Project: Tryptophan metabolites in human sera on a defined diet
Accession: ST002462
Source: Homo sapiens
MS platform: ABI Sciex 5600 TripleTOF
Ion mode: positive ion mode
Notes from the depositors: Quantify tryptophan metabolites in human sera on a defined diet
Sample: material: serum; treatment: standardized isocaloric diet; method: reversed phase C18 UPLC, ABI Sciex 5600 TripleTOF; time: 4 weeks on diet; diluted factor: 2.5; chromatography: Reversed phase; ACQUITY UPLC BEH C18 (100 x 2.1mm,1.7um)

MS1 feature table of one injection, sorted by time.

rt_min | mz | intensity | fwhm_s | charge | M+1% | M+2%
4.64 | 128.080 | 1.5e2 | 32 | - | - | -
4.64 | 116.081 | 1.4e2 | 14 | - | - | -
4.64 | 139.052 | 1.1e2 | 25 | - | - | -
4.64 | 103.964 | 6.5e1 | 69 | - | - | -
4.64 | 211.166 | 5.8e1 | 14 | - | - | -
4.68 | 97.072 | 7.7e1 | 16 | - | - | -
4.72 | 153.105 | 7.2e2 | 7 | - | - | -
4.72 | 171.118 | 5.7e2 | 9 | - | - | -
4.72 | 213.133 | 5.6e2 | 16 | 1 | 17 | -
4.72 | 195.121 | 5.4e2 | 7 | - | - | -
4.72 | 175.136 | 3.5e2 | 14 | - | - | -
4.72 | 120.091 | 3.3e2 | 11 | - | - | -
4.72 | 177.110 | 3.0e2 | 23 | 1 | 23 | -
4.72 | 341.133 | 2.5e2 | 14 | - | - | -
4.72 | 193.104 | 1.9e2 | 14 | - | - | -
4.72 | 227.151 | 1.6e2 | 9 | - | - | -
4.72 | 107.094 | 1.5e2 | 14 | - | - | -
4.72 | 285.162 | 1.4e2 | 11 | - | - | -
4.72 | 253.206 | 1.1e2 | 16 | - | - | -
4.72 | 239.262 | 9.1e1 | 18 | - | - | -
4.72 | 196.934 | 8.3e1 | 18 | - | - | -
4.72 | 156.082 | 8.2e1 | 18 | - | - | -
4.72 | 118.951 | 6.9e1 | 23 | - | - | -
4.72 | 132.977 | 5.6e1 | 32 | - | - | -
4.76 | 120.055 | 3.0e2 | 11 | - | - | -
4.76 | 358.241 | 1.3e2 | 44 | - | - | -
4.76 | 372.146 | 9.5e1 | 23 | - | - | -
4.79 | 279.123 | 2.2e2 | 16 | - | - | -
4.79 | 199.118 | 2.1e2 | 9 | - | - | -
4.79 | 327.118 | 1.6e2 | 37 | - | - | -
4.79 | 234.009 | 1.6e2 | 28 | - | - | -
4.79 | 220.206 | 1.2e2 | 23 | - | - | -
4.79 | 245.919 | 7.6e1 | 39 | - | - | -
4.79 | 246.163 | 5.6e1 | 9 | - | - | -
4.79 | 255.260 | 4.6e1 | 18 | - | - | -
4.83 | 126.980 | 1.7e2 | 18 | - | - | -
4.83 | 167.085 | 1.3e2 | 18 | - | - | -
4.83 | 160.976 | 6.6e1 | 18 | - | - | -
4.83 | 100.941 | 4.5e1 | 21 | - | - | -
4.83 | 72.085 | 4.0e1 | 34 | - | - | -
4.87 | 99.088 | 5.9e1 | 14 | - | - | -
4.91 | 91.061 | 3.3e2 | 11 | - | - | -
4.91 | 245.162 | 3.2e2 | 21 | - | - | -
4.91 | 84.050 | 2.3e2 | 14 | - | - | -
4.91 | 127.086 | 8.2e1 | 25 | - | - | -
4.91 | 223.933 | 7.3e1 | 23 | - | - | -
4.91 | 179.124 | 6.2e1 | 16 | - | - | -
4.91 | 225.983 | 5.9e1 | 14 | - | - | -
4.91 | 185.004 | 4.4e1 | 14 | - | - | -
4.95 | 267.153 | 3.5e2 | 14 | - | - | -
4.95 | 129.079 | 3.4e2 | 9 | - | - | -
4.95 | 203.073 | 3.0e2 | 23 | - | - | -
4.95 | 223.120 | 2.0e2 | 14 | - | - | -
4.95 | 234.107 | 2.0e2 | 18 | - | - | -
4.95 | 305.190 | 1.7e2 | 14 | - | - | -
4.95 | 193.142 | 1.6e2 | 18 | - | - | -
4.95 | 94.072 | 1.4e2 | 21 | - | - | -
4.95 | 193.936 | 1.3e2 | 11 | - | - | -
4.95 | 235.195 | 1.3e2 | 37 | - | - | -
4.95 | 206.109 | 1.2e2 | 23 | - | - | -
4.95 | 142.098 | 1.2e2 | 18 | - | - | -
4.95 | 132.015 | 1.1e2 | 9 | - | - | -
4.95 | 369.392 | 1.0e2 | 37 | - | - | -
4.95 | 229.129 | 9.8e1 | 14 | - | - | -
4.95 | 102.022 | 9.8e1 | 11 | - | - | -
4.95 | 100.121 | 9.7e1 | 14 | - | - | -
4.95 | 367.338 | 9.3e1 | 18 | - | - | -
4.95 | 188.075 | 8.8e1 | 18 | - | - | -
4.95 | 355.112 | 8.1e1 | 28 | - | - | -
4.95 | 172.059 | 7.1e1 | 28 | - | - | -
4.95 | 104.079 | 6.6e1 | 37 | - | - | -
4.95 | 114.065 | 4.6e1 | 25 | - | - | -
4.95 | 81.022 | 4.5e1 | 37 | - | - | -
4.99 | 169.103 | 8.2e2 | 9 | - | - | -
4.99 | 151.090 | 5.8e2 | 14 | - | - | -
4.99 | 123.091 | 5.4e2 | 14 | - | - | -
4.99 | 185.146 | 4.2e2 | 11 | - | - | -
4.99 | 214.167 | 2.0e2 | 9 | - | - | -
4.99 | 259.146 | 1.3e2 | 14 | - | - | -
4.99 | 111.090 | 9.9e1 | 12 | - | - | -
4.99 | 105.078 | 8.9e1 | 23 | - | - | -
4.99 | 201.978 | 7.7e1 | 25 | - | - | -
4.99 | 141.083 | 6.2e1 | 37 | - | - | -
4.99 | 99.956 | 4.5e1 | 9 | - | - | -
4.99 | 75.950 | 3.6e1 | 53 | - | - | -
4.99 | 83.946 | 3.3e1 | 14 | - | - | -
5.02 | 139.088 | 1.8e2 | 23 | - | - | -
5.02 | 224.149 | 1.5e2 | 28 | - | - | -
5.02 | 121.111 | 9.2e1 | 16 | - | - | -
5.02 | 217.882 | 7.3e1 | 18 | - | - | -
5.02 | 172.996 | 6.9e1 | 39 | - | - | -
5.02 | 251.191 | 6.8e1 | 23 | - | - | -
5.02 | 133.041 | 6.3e1 | 14 | - | - | -
5.02 | 125.975 | 5.8e1 | 14 | - | - | -
5.06 | 137.109 | 2.0e2 | 16 | - | - | -
5.06 | 148.054 | 1.9e2 | 14 | - | - | -
5.14 | 166.102 | 4.8e2 | 14 | - | - | -
5.14 | 172.114 | 1.4e2 | 32 | - | - | -
5.14 | 283.200 | 5.0e1 | 18 | - | - | -
5.18 | 194.095 | 6.5e2 | 7 | - | - | -
5.18 | 149.089 | 5.3e2 | 7 | - | - | -
5.18 | 265.137 | 2.9e2 | 14 | - | - | -
5.18 | 216.151 | 2.3e2 | 18 | - | - | -
5.18 | 151.090 | 2.1e2 | 14 | - | - | -
5.18 | 158.019 | 2.0e2 | 9 | - | - | -
5.18 | 261.154 | 1.4e2 | 14 | - | - | -
5.18 | 144.078 | 1.3e2 | 12 | - | - | -
5.18 | 223.930 | 1.2e2 | 9 | - | - | -
5.18 | 185.133 | 1.0e2 | 16 | - | - | -
5.18 | 191.954 | 9.6e1 | 16 | - | - | -
5.18 | 101.948 | 7.5e1 | 32 | - | - | -
5.18 | 179.088 | 7.5e1 | 18 | - | - | -
5.18 | 171.096 | 7.3e1 | 23 | - | - | -
5.18 | 179.137 | 3.7e1 | 16 | - | - | -
5.22 | 215.147 | 4.4e2 | 16 | - | - | -
5.22 | 72.941 | 2.7e2 | 14 | - | - | -
5.22 | 55.011 | 2.6e2 | 21 | - | - | -
5.22 | 196.932 | 4.8e1 | 14 | - | - | -
5.22 | 79.005 | 4.7e1 | 23 | - | - | -
5.22 | 68.998 | 4.6e1 | 48 | - | - | -
5.25 | 111.053 | 2.4e2 | 12 | - | - | -
5.25 | 129.066 | 2.1e2 | 12 | - | - | -
5.25 | 101.068 | 1.9e2 | 14 | - | - | -
5.25 | 279.190 | 1.7e2 | 21 | - | - | -
5.25 | 220.203 | 1.6e2 | 21 | - | - | -
5.25 | 341.130 | 1.6e2 | 12 | - | - | -
5.25 | 98.991 | 1.5e2 | 12 | - | - | -
5.25 | 83.056 | 1.4e2 | 14 | - | - | -
5.25 | 209.137 | 1.4e2 | 18 | - | - | -
5.25 | 185.112 | 8.6e1 | 28 | - | - | -
5.25 | 157.099 | 8.4e1 | 14 | - | - | -
5.25 | 258.914 | 8.4e1 | 9 | - | - | -
5.25 | 102.021 | 7.5e1 | 64 | - | - | -
5.25 | 123.127 | 7.4e1 | 21 | - | - | -
5.25 | 171.165 | 5.9e1 | 14 | - | - | -
5.25 | 162.011 | 5.7e1 | 23 | - | - | -
5.29 | 137.108 | 4.5e2 | 12 | - | - | -
5.29 | 225.136 | 4.3e2 | 11 | - | - | -
5.29 | 272.066 | 4.0e2 | 18 | - | - | -
5.29 | 119.096 | 2.9e2 | 18 | - | - | -
5.29 | 165.107 | 2.1e2 | 9 | - | - | -
5.29 | 167.088 | 1.8e2 | 16 | - | - | -
5.29 | 197.932 | 7.3e1 | 25 | - | - | -
5.33 | 391.333 | 6.3e2 | 9 | - | - | -
5.33 | 145.062 | 5.4e2 | 14 | - | - | -
5.33 | 141.971 | 4.9e2 | 16 | - | - | -
5.33 | 143.972 | 3.8e2 | 16 | - | - | -
5.33 | 145.967 | 3.7e2 | 9 | - | - | -
5.33 | 135.956 | 3.5e2 | 12 | - | - | -
5.33 | 335.164 | 3.5e2 | 18 | - | - | -
5.33 | 167.935 | 3.3e2 | 16 | - | - | -
5.33 | 303.919 | 2.8e2 | 7 | - | - | -
5.33 | 279.125 | 2.7e2 | 18 | - | - | -
5.33 | 84.051 | 2.6e2 | 9 | - | - | -
5.33 | 257.277 | 2.5e2 | 18 | - | - | -
5.33 | 200.094 | 2.0e2 | 14 | - | - | -
5.33 | 161.027 | 2.0e2 | 16 | - | - | -
5.33 | 216.148 | 1.9e2 | 14 | - | - | -
5.33 | 182.098 | 1.7e2 | 16 | - | - | -
5.33 | 181.104 | 1.7e2 | 41 | - | - | -
5.33 | 91.513 | 1.5e2 | 14 | - | - | -
5.33 | 234.007 | 1.5e2 | 32 | - | - | -
5.33 | 125.998 | 1.4e2 | 9 | - | - | -
5.33 | 115.097 | 1.4e2 | 11 | - | - | -
5.33 | 355.147 | 1.2e2 | 7 | - | - | -
5.33 | 195.122 | 1.1e2 | 14 | - | - | -
5.33 | 271.293 | 1.0e2 | 9 | - | - | -
5.33 | 115.950 | 1.0e2 | 78 | - | - | -
5.41 | 289.195 | 8.1e2 | 7 | - | - | -
5.41 | 283.147 | 5.9e2 | 18 | - | - | -
5.41 | 267.210 | 4.2e2 | 9 | - | - | -
5.41 | 81.076 | 4.0e2 | 14 | - | - | -
5.41 | 124.096 | 3.9e2 | 16 | - | - | -
5.41 | 79.060 | 2.9e2 | 11 | - | - | -
5.41 | 213.133 | 2.3e2 | 23 | - | - | -
5.41 | 77.045 | 1.1e2 | 7 | - | - | -
5.41 | 124.050 | 1.1e2 | 21 | - | - | -
5.41 | 85.035 | 6.4e1 | 14 | - | - | -
5.41 | 121.075 | 6.0e1 | 11 | - | - | -
5.41 | 138.000 | 4.8e1 | 55 | - | - | -
5.52 | 128.118 | 8.2e1 | 21 | - | - | -
5.52 | 115.085 | 7.3e1 | 12 | - | - | -
5.52 | 230.127 | 4.8e1 | 28 | - | - | -
5.56 | 170.111 | 1.9e2 | 18 | - | - | -
5.56 | 137.075 | 1.7e2 | 21 | - | - | -
5.56 | 341.136 | 1.5e2 | 12 | - | - | -
5.56 | 158.133 | 1.5e2 | 14 | - | - | -
5.56 | 281.170 | 1.3e2 | 14 | - | - | -
5.56 | 113.068 | 1.2e2 | 18 | - | - | -
5.60 | 79.060 | 7.8e2 | 12 | - | - | -
5.60 | 109.110 | 5.1e2 | 9 | - | - | -
5.60 | 91.061 | 4.1e2 | 9 | - | - | -
5.60 | 83.091 | 2.8e2 | 9 | - | - | -
5.60 | 93.077 | 2.7e2 | 14 | - | - | -
5.60 | 100.084 | 1.6e2 | 64 | - | - | -
5.60 | 67.058 | 1.5e2 | 18 | - | - | -
5.60 | 86.067 | 1.2e2 | 16 | - | - | -
5.60 | 209.150 | 1.0e2 | 11 | - | - | -
5.60 | 234.117 | 9.5e1 | 23 | - | - | -
5.60 | 270.310 | 9.4e1 | 14 | - | - | -
5.60 | 55.057 | 7.4e1 | 12 | - | - | -
5.60 | 178.139 | 4.5e1 | 41 | - | - | -
5.64 | 101.031 | 2.6e2 | 7 | - | - | -
5.64 | 140.081 | 1.9e2 | 25 | - | - | -
5.64 | 371.147 | 1.8e2 | 11 | - | - | -
5.64 | 305.190 | 1.4e2 | 16 | - | - | -
5.64 | 253.208 | 9.9e1 | 41 | - | - | -
5.64 | 118.949 | 8.9e1 | 23 | - | - | -
5.64 | 258.124 | 8.0e1 | 18 | - | - | -
5.64 | 267.148 | 7.8e1 | 18 | - | - | -
5.64 | 281.082 | 7.7e1 | 44 | - | - | -
5.64 | 197.136 | 6.7e1 | 32 | - | - | -
5.64 | 209.962 | 6.6e1 | 25 | - | - | -
5.64 | 185.004 | 5.7e1 | 32 | - | - | -
5.64 | 202.126 | 5.7e1 | 21 | - | - | -
5.64 | 125.071 | 5.5e1 | 28 | - | - | -
5.68 | 153.070 | 8.3e1 | 18 | - | - | -
5.71 | 169.102 | 8.2e2 | 9 | - | - | -
5.71 | 167.123 | 1.5e2 | 16 | - | - | -
5.71 | 113.044 | 8.5e1 | 64 | - | - | -
5.71 | 239.262 | 6.4e1 | 34 | - | - | -
5.71 | 135.938 | 3.2e1 | 14 | - | - | -
5.75 | 253.132 | 1.9e2 | 7 | - | - | -
5.75 | 103.965 | 4.4e1 | 18 | - | - | -
5.79 | 139.124 | 1.8e2 | 23 | - | - | -
5.79 | 262.887 | 7.8e1 | 18 | - | - | -
5.79 | 109.038 | 6.0e1 | 39 | - | - | -
5.79 | 87.052 | 3.6e1 | 11 | - | - | -
5.83 | 182.980 | 5.8e1 | 41 | - | - | -
5.83 | 229.169 | 5.4e1 | 18 | - | - | -
5.87 | 117.945 | 8.2e2 | 97 | - | - | -
5.87 | 217.127 | 7.6e2 | 11 | - | - | -
5.87 | 113.973 | 7.0e2 | 25 | - | - | -
5.87 | 259.180 | 6.4e2 | 14 | - | - | -
5.87 | 341.134 | 6.2e2 | 16 | - | - | -
5.87 | 353.360 | 6.0e2 | 16 | - | - | -
5.87 | 97.974 | 5.1e2 | 23 | - | - | -
5.87 | 209.139 | 4.8e2 | 14 | - | - | -
5.87 | 208.965 | 4.8e2 | 21 | - | - | -
5.87 | 241.908 | 4.2e2 | 12 | - | - | -
5.87 | 219.198 | 3.8e2 | 21 | - | - | -
5.87 | 167.124 | 3.5e2 | 32 | - | - | -
5.87 | 205.106 | 3.5e2 | 14 | - | - | -
5.87 | 131.980 | 2.8e2 | 16 | - | - | -
5.87 | 127.051 | 2.7e2 | 18 | - | - | -
5.87 | 220.135 | 2.7e2 | 53 | - | - | -
5.87 | 311.242 | 2.7e2 | 12 | - | - | -
5.87 | 100.965 | 2.6e2 | 74 | - | - | -
5.87 | 141.001 | 2.5e2 | 18 | - | - | -
5.87 | 171.094 | 2.2e2 | 11 | - | - | -
5.87 | 139.999 | 2.2e2 | 14 | - | - | -
5.87 | 158.018 | 1.9e2 | 12 | - | - | -
5.87 | 235.195 | 1.9e2 | 25 | - | - | -
5.87 | 101.972 | 1.7e2 | 25 | - | - | -
5.87 | 143.046 | 1.5e2 | 25 | - | - | -
5.87 | 142.099 | 1.4e2 | 21 | - | - | -
5.87 | 132.975 | 1.4e2 | 14 | - | - | -
5.87 | 132.077 | 1.4e2 | 41 | - | - | -
5.87 | 104.017 | 1.2e2 | 83 | - | - | -
5.87 | 156.121 | 1.1e2 | 11 | - | - | -
5.87 | 138.068 | 1.1e2 | 46 | - | - | -
5.87 | 108.053 | 9.5e1 | 23 | - | - | -
5.87 | 155.097 | 9.0e1 | 46 | - | - | -
5.87 | 88.083 | 8.5e1 | 11 | - | - | -
5.87 | 158.169 | 7.6e1 | 39 | - | - | -
5.91 | 110.017 | 1.4e2 | 21 | - | - | -
5.91 | 193.104 | 1.1e2 | 18 | - | - | -
5.91 | 143.950 | 4.3e1 | 16 | - | - | -
5.94 | 115.974 | 4.8e2 | 60 | - | - | -
5.94 | 110.069 | 2.6e2 | 14 | - | - | -
5.94 | 152.123 | 2.4e2 | 18 | - | - | -
5.94 | 133.941 | 1.9e2 | 16 | - | - | -
5.94 | 107.958 | 1.9e2 | 23 | - | - | -
5.94 | 108.090 | 1.8e2 | 28 | - | - | -
5.94 | 150.143 | 1.6e2 | 9 | - | - | -
5.94 | 112.087 | 1.6e2 | 16 | - | - | -
5.94 | 261.155 | 1.2e2 | 34 | - | - | -
5.94 | 163.956 | 9.4e1 | 32 | - | - | -
5.94 | 101.949 | 8.3e1 | 12 | - | - | -
5.94 | 148.947 | 6.7e1 | 44 | - | - | -
5.98 | 283.147 | 3.8e2 | 11 | - | - | -
5.98 | 197.101 | 2.3e2 | 14 | - | - | -
5.98 | 185.135 | 1.6e2 | 21 | - | - | -
5.98 | 315.180 | 1.1e2 | 16 | - | - | -
5.98 | 150.107 | 7.6e1 | 25 | - | - | -
5.98 | 85.001 | 7.5e1 | 32 | - | - | -
5.98 | 135.056 | 6.8e1 | 106 | - | - | -
5.98 | 82.019 | 4.9e1 | 23 | - | - | -
5.98 | 111.973 | 4.9e1 | 21 | - | - | -
5.98 | 160.112 | 4.5e1 | 25 | - | - | -
5.98 | 56.015 | 4.3e1 | 18 | - | - | -
6.02 | 157.101 | 6.6e2 | 14 | - | - | -
6.02 | 111.090 | 5.6e2 | 11 | - | - | -
6.02 | 166.102 | 4.6e2 | 9 | - | - | -
6.02 | 313.181 | 3.5e2 | 9 | - | - | -
6.02 | 186.132 | 3.1e2 | 11 | - | - | -
6.02 | 140.106 | 2.8e2 | 25 | - | - | -
6.02 | 163.127 | 2.4e2 | 14 | - | - | -
6.02 | 149.106 | 2.1e2 | 41 | - | - | -
6.02 | 383.340 | 1.5e2 | 9 | - | - | -
6.02 | 87.950 | 1.4e2 | 23 | - | - | -
6.02 | 135.128 | 1.1e2 | 14 | - | - | -
6.02 | 85.948 | 1.1e2 | 41 | - | - | -
6.02 | 146.945 | 7.5e1 | 21 | - | - | -
6.02 | 224.093 | 7.1e1 | 25 | - | - | -
6.02 | 138.140 | 6.7e1 | 23 | - | - | -
6.02 | 180.121 | 6.3e1 | 21 | - | - | -
6.06 | 127.123 | 5.7e2 | 9 | - | - | -
6.06 | 95.092 | 4.4e2 | 14 | - | - | -
6.06 | 191.126 | 4.3e2 | 9 | - | - | -
6.06 | 91.061 | 4.1e2 | 14 | - | - | -
6.06 | 365.284 | 3.7e2 | 7 | - | - | -
6.06 | 217.214 | 3.2e2 | 9 | - | - | -
6.06 | 81.075 | 3.2e2 | 9 | - | - | -
6.06 | 105.552 | 2.4e2 | 9 | - | - | -
6.06 | 141.104 | 2.2e2 | 28 | - | - | -
6.06 | 154.137 | 1.9e2 | 14 | - | - | -
6.06 | 93.077 | 1.9e2 | 14 | - | - | -
6.06 | 83.091 | 1.8e2 | 11 | - | - | -
6.06 | 227.084 | 1.8e2 | 9 | - | - | -
6.06 | 181.102 | 1.6e2 | 37 | - | - | -
6.06 | 97.072 | 1.5e2 | 25 | - | - | -
6.06 | 85.071 | 1.3e2 | 14 | - | - | -
6.06 | 225.281 | 1.2e2 | 23 | - | - | -
6.06 | 59.052 | 1.2e2 | 44 | - | - | -
6.06 | 371.363 | 8.7e1 | 18 | - | - | -
6.06 | 237.135 | 7.7e1 | 28 | - | - | -
6.10 | 225.067 | 5.7e2 | 7 | - | - | -
6.10 | 151.125 | 5.1e2 | 9 | - | - | -
6.10 | 159.980 | 3.5e2 | 28 | - | - | -
6.10 | 133.114 | 3.0e2 | 14 | - | - | -
6.10 | 243.082 | 3.0e2 | 14 | - | - | -
6.10 | 210.110 | 2.9e2 | 14 | - | - | -
6.10 | 123.091 | 2.5e2 | 14 | - | - | -
6.10 | 241.277 | 2.3e2 | 21 | - | - | -
6.10 | 220.204 | 1.7e2 | 30 | - | - | -
6.10 | 347.209 | 1.7e2 | 9 | - | - | -
6.10 | 90.546 | 1.6e2 | 9 | - | - | -
6.10 | 153.142 | 1.5e2 | 11 | - | - | -
6.10 | 132.015 | 1.5e2 | 9 | - | - | -
6.10 | 351.344 | 1.4e2 | 18 | - | - | -
6.10 | 107.094 | 1.4e2 | 16 | - | - | -
6.10 | 171.097 | 1.3e2 | 18 | - | - | -
6.10 | 113.116 | 1.3e2 | 37 | - | - | -
6.10 | 128.083 | 1.2e2 | 41 | - | - | -
6.10 | 170.113 | 1.2e2 | 28 | - | - | -
6.10 | 154.103 | 1.2e2 | 18 | - | - | -
6.10 | 99.958 | 1.1e2 | 28 | - | - | -
6.10 | 116.080 | 1.1e2 | 25 | - | - | -
6.10 | 201.980 | 1.1e2 | 30 | - | - | -
6.10 | 102.099 | 1.0e2 | 44 | - | - | -
6.10 | 275.920 | 1.0e2 | 18 | - | - | -
6.10 | 243.910 | 1.0e2 | 37 | - | - | -
6.10 | 221.178 | 9.8e1 | 11 | - | - | -
6.10 | 113.044 | 8.7e1 | 25 | - | - | -
6.10 | 154.980 | 7.7e1 | 28 | - | - | -
6.10 | 130.020 | 7.5e1 | 23 | - | - | -
6.10 | 98.068 | 7.3e1 | 30 | - | - | -
6.10 | 201.095 | 4.7e1 | 18 | - | - | -
6.13 | 169.103 | 3.3e2 | 16 | - | - | -
6.13 | 237.194 | 7.9e1 | 14 | - | - | -
6.17 | 186.240 | 7.3e2 | 12 | 1 | 23 | -
6.17 | 272.064 | 5.8e2 | 14 | - | - | -
6.17 | 129.063 | 3.2e2 | 11 | - | - | -
6.17 | 225.137 | 2.7e2 | 12 | - | - | -
6.17 | 257.102 | 2.6e2 | 14 | - | - | -
6.17 | 199.129 | 1.4e2 | 14 | - | - | -
6.17 | 215.994 | 1.3e2 | 18 | - | - | -
6.17 | 131.129 | 1.2e2 | 16 | - | - | -
6.17 | 174.095 | 5.3e1 | 21 | - | - | -
6.21 | 218.046 | 2.7e2 | 21 | - | - | -
6.21 | 55.014 | 1.6e2 | 14 | - | - | -
6.21 | 207.124 | 9.8e1 | 16 | - | - | -
6.25 | 125.107 | 2.8e2 | 14 | - | - | -
6.25 | 223.156 | 8.9e1 | 21 | - | - | -
6.25 | 143.120 | 7.4e1 | 18 | - | - | -
6.29 | 139.088 | 2.4e2 | 9 | - | - | -
6.29 | 304.215 | 7.3e1 | 18 | - | - | -
6.33 | 397.206 | 6.9e2 | 11 | - | - | -
6.33 | 140.107 | 2.5e2 | 18 | - | - | -
6.33 | 122.975 | 1.9e2 | 16 | - | - | -
6.33 | 281.227 | 1.7e2 | 14 | - | - | -
6.33 | 163.955 | 1.2e2 | 18 | - | - | -
6.33 | 155.017 | 1.1e2 | 48 | - | - | -
6.33 | 118.948 | 1.1e2 | 18 | - | - | -
6.33 | 178.140 | 1.0e2 | 25 | - | - | -
6.33 | 115.085 | 6.6e1 | 23 | - | - | -
6.33 | 184.979 | 3.9e1 | 23 | - | - | -
6.36 | 175.052 | 7.6e2 | 9 | - | - | -
6.36 | 239.115 | 6.6e2 | 11 | - | - | -
6.36 | 260.063 | 2.6e2 | 11 | - | - | -
6.36 | 55.937 | 2.5e2 | 101 | - | - | -
6.36 | 113.069 | 1.5e2 | 14 | - | - | -
6.36 | 152.086 | 8.0e1 | 32 | - | - | -
6.36 | 270.309 | 7.7e1 | 23 | - | - | -
6.36 | 279.154 | 7.7e1 | 21 | - | - | -
6.36 | 230.125 | 6.2e1 | 23 | - | - | -
6.36 | 132.113 | 5.4e1 | 18 | - | - | -
6.36 | 249.137 | 5.0e1 | 28 | - | - | -
6.36 | 83.945 | 4.3e1 | 21 | - | - | -
